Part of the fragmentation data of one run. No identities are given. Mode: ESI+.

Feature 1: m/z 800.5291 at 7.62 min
ProductMz = 99.0194 723.5472 742.5552 800.5220 800.5300 800.5380
Relative intensity = 4.8 19.6 9.6 100.0 65.1 94.3

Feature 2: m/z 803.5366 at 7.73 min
ProductMz = 59.0624 781.5347 803.5300 803.5461
Relative intensity = 4.2 8.4 100.0 61.1

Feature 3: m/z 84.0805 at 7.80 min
ProductMz = 56.0600 84.0774 84.0813 84.0839
Relative intensity = 4.8 99.5 54.6 100.0

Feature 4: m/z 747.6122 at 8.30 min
ProductMz = 689.5274 689.5423 689.5497 689.5608 689.5682 747.6030 747.6146
Relative intensity = 19.1 41.9 49.8 61.0 57.3 79.4 100.0

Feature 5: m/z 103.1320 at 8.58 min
ProductMz = 60.0468 60.0829 61.0505 61.0549 61.0903 74.0993 103.1311 103.1340
Relative intensity = 9.2 4.7 4.7 6.2 7.7 3.0 100.0 65.8

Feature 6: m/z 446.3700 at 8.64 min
ProductMz = 59.0611 194.0930 207.2082 210.1186 232.1432 290.2995 307.3011 308.3050 342.0131 418.3827 446.3715
Relative intensity = 7.2 7.2 3.6 3.6 3.6 7.2 7.2 7.2 7.2 7.2 100.0

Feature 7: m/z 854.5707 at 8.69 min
ProductMz = 577.4928 577.5063 577.5165 577.5267 837.5209 837.5372 837.5495 837.5618 854.5634 854.5799
Relative intensity = 25.4 36.4 50.9 47.3 21.6 36.0 43.5 36.0 100.0 89.7

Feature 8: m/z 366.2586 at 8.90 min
ProductMz = 84.0823 88.1094 88.1134 88.1161 366.2578 366.2632
Relative intensity = 5.4 44.6 100.0 44.6 72.3 55.4

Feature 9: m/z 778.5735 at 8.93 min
ProductMz = 184.0653 706.5255 725.5269 778.5702 778.5781
Relative intensity = 2.8 5.7 5.7 100.0 78.1

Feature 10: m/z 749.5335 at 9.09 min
ProductMz = 185.0749 608.5063 691.5460 738.6315 738.6468 738.6737 749.5268 749.5345
Relative intensity = 5.2 10.3 16.0 31.4 26.3 16.0 100.0 47.4

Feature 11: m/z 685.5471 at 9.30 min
ProductMz = 222.0938 342.0211 570.5292 570.5394 570.5529 570.5596 571.8732 668.5415 685.5443 685.5554
Relative intensity = 5.4 5.4 22.3 33.2 16.8 10.9 5.4 10.9 44.6 100.0

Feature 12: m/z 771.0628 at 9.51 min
ProductMz = 758.5547 758.5664 759.5435 759.5629 760.5523 760.5640 760.6069 761.5657 771.0582 771.0699
Relative intensity = 17.4 21.7 17.4 26.0 17.4 30.2 21.7 21.7 100.0 60.8

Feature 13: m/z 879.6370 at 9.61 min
ProductMz = 760.5723 821.5681 821.5762 821.5883 821.5964 821.6086 879.6243 879.6368 879.6452
Relative intensity = 25.9 51.8 51.8 67.5 41.6 51.8 100.0 68.0 64.0

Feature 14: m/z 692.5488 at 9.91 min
ProductMz = 184.0712 184.1019 302.1466 413.2688 579.4357 675.4671 690.3577 690.3948 692.5423 692.5497 692.5571
Relative intensity = 8.9 4.4 4.4 4.4 4.4 4.4 4.4 4.4 95.6 68.2 100.0

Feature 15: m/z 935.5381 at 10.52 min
ProductMz = 506.3730 834.5529 835.5491 835.5737 835.6063 891.5599 935.5251 935.5424 935.5511
Relative intensity = 5.4 10.8 10.8 16.8 22.2 10.8 100.0 56.2 61.1

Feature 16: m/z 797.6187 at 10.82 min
ProductMz = 735.5747 797.6130 797.6209
Relative intensity = 10.8 94.6 100.0

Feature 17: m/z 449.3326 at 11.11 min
ProductMz = 58.8955 59.0626 59.0680 59.0724 59.0789 88.1139 167.0333 171.1450 225.0579 283.1513 290.1915 313.0919 314.2029 344.9435 449.3317 449.3377
Relative intensity = 4.2 30.1 25.9 17.4 4.2 4.2 4.2 4.2 4.2 4.2 4.2 4.2 4.2 4.2 100.0 87.3

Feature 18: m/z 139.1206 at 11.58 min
ProductMz = 55.0567 58.0668 69.0455 80.9628 97.0415 97.0540 97.0721 97.0749 97.0777 97.8798 97.9861 98.9914 110.0804 121.0294 121.0947 139.1227
Relative intensity = 5.2 5.2 5.2 5.2 5.2 5.2 16.0 26.3 10.3 5.2 5.2 5.2 5.2 5.2 5.2 100.0

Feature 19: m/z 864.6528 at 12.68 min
ProductMz = 125.0046 184.0822 760.7546 761.0196 769.1836 864.6481 864.6606
Relative intensity = 6.9 6.9 6.9 6.9 6.9 100.0 63.5

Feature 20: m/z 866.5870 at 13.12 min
ProductMz = 834.6320 866.5743 866.5826 866.5909
Relative intensity = 9.3 47.7 66.7 100.0

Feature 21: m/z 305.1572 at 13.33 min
ProductMz = 59.0589 113.0601 288.1628 305.1543 305.1593
Relative intensity = 2.4 4.8 4.8 100.0 70.3

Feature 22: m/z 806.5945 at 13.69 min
ProductMz = 184.0747 748.6461 803.0376
Relative intensity = 47.6 95.2 100.0

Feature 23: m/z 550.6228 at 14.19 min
ProductMz = 118.1198 541.9099 550.6245
Relative intensity = 4.4 8.8 100.0

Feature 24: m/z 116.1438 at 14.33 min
ProductMz = 74.0981 116.1426
Relative intensity = 11.0 100.0

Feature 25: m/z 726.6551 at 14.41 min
ProductMz = 88.1083 88.1149 726.6585
Relative intensity = 5.2 10.3 100.0

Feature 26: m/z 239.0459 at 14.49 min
ProductMz = 89.0590 133.0832 137.9980 161.9969 179.0185 179.0223 179.0261 179.0298 180.9880 239.0459
Relative intensity = 16.0 31.4 42.3 21.1 31.4 100.0 84.0 57.7 21.1 84.0

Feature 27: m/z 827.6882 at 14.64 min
ProductMz = 184.0685 815.6978 816.6625 816.6867 816.7029 817.7126 818.6866 827.6818 827.6981
Relative intensity = 12.1 12.1 18.8 24.8 30.9 24.8 12.1 75.2 100.0

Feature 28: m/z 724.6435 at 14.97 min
ProductMz = 724.4122 724.4655 724.5110 724.5719 724.5947 724.6061 724.6213 724.6328 724.6404 724.6480 724.6670 724.6822 724.6936 724.7050 724.7203 724.7278 724.7583
Relative intensity = 8.7 8.7 8.7 11.5 11.5 37.6 50.0 100.0 85.9 97.2 55.9 20.8 25.9 31.5 17.1 18.3 14.3

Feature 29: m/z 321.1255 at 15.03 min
ProductMz = 59.0675 159.0664 260.9377 260.9673 321.1276
Relative intensity = 4.9 9.8 9.8 9.8 100.0

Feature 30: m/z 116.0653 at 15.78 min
ProductMz = 72.0809 74.0981
Relative intensity = 6.3 100.0

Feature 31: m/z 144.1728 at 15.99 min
ProductMz = 56.0578 59.0687 60.0445 60.0511 102.0863 102.0920 102.1320 144.1701 144.1735
Relative intensity = 4.4 8.9 8.9 13.8 13.8 22.7 8.9 36.5 100.0

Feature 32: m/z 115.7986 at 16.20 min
ProductMz = 72.0820 74.0980
Relative intensity = 4.7 100.0

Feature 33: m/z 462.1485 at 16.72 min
ProductMz = 178.0217 341.0157 429.0768 429.0856 429.0914 429.0973 445.1099 445.1158 445.1248 445.1338 462.1506
Relative intensity = 11.0 21.6 21.6 32.6 21.6 25.5 69.9 81.2 100.0 36.5 98.9

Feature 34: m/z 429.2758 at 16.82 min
ProductMz = 59.0601 429.2732 429.2790
Relative intensity = 21.2 100.0 70.5

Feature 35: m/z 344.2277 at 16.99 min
ProductMz = 59.0688 133.0865 326.9976 327.0743 327.0794 327.0845 327.1816 327.1893 327.1995 344.2244 344.2296
Relative intensity = 10.9 16.3 39.1 39.1 50.0 28.3 28.3 39.1 100.0 83.7 89.1

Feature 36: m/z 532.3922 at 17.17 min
ProductMz = 143.0189 329.2040 329.2091 329.2168 515.3824 515.3889 515.4017 515.4081 515.4210 515.4274 515.4370
Relative intensity = 18.0 26.8 31.1 26.8 22.4 36.0 95.6 100.0 91.2 59.2 36.4

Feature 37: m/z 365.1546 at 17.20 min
ProductMz = 320.9741 365.1597
Relative intensity = 10.3 100.0

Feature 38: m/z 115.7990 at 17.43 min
ProductMz = 72.0809 74.0981
Relative intensity = 6.7 100.0

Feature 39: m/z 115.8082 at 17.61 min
ProductMz = 72.0848 74.0984
Relative intensity = 4.0 100.0

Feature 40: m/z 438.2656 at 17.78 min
ProductMz = 181.0227 182.0240 239.1513 421.3423 421.3597 438.2663
Relative intensity = 18.6 14.0 14.0 18.6 23.3 100.0

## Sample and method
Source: Homo sapiens
Preparation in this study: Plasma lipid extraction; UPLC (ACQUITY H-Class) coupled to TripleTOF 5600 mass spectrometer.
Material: plasma
Clinical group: healthy control
Dataset: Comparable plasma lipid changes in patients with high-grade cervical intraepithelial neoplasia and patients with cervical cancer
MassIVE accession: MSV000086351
